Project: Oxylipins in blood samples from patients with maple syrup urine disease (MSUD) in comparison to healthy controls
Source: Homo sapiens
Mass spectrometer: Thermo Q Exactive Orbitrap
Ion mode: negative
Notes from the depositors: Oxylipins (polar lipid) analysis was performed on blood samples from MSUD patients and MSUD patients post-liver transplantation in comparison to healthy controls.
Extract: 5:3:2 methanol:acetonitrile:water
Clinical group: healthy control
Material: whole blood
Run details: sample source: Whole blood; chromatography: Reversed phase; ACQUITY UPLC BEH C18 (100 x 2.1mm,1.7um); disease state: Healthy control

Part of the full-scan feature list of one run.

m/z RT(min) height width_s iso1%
607.273 2.07 9.0e4 19 -
457.163 2.07 1.1e5 18 -
442.166 2.07 1.1e5 5 -
498.190 2.08 3.4e5 3 -
315.099 2.08 3.3e5 3 -
408.180 2.08 3.0e5 2 -
696.281 2.08 2.4e5 14 -
511.257 2.08 1.8e5 2 -
520.198 2.08 1.4e5 6 -
506.218 2.08 3.9e5 9 25
427.234 2.08 3.8e5 27 -
688.277 2.08 3.1e5 24 -
328.059 2.08 2.8e5 12 -
530.147 2.08 2.8e5 3 -
722.319 2.08 2.1e5 5 46
283.119 2.08 1.9e5 4 -
670.265 2.08 1.8e5 17 -
293.107 2.08 1.6e5 10 -
532.106 2.08 1.5e5 2 -
694.264 2.08 1.4e5 7 -
618.189 2.08 1.3e5 10 -
692.308 2.08 1.2e5 24 -
787.266 2.08 1.2e5 2 -
559.145 2.09 2.1e5 5 -
561.104 2.09 1.8e5 4 -
426.222 2.09 1.5e5 18 -
652.276 2.09 1.2e5 25 -
211.058 2.09 1.2e5 3 -
612.116 2.09 9.8e4 3 -
560.139 2.09 9.2e4 2 -
444.182 2.09 9.0e4 2 -
430.166 2.10 6.4e5 2 24
690.292 2.10 5.7e5 19 -
544.129 2.10 4.5e5 4 -
273.125 2.10 3.1e5 3 -
550.146 2.10 3.0e5 4 -
419.146 2.10 2.9e5 2 -
115.045 2.10 1.5e5 4 -
441.182 2.10 1.2e5 2 -
439.198 2.10 1.0e5 25 -
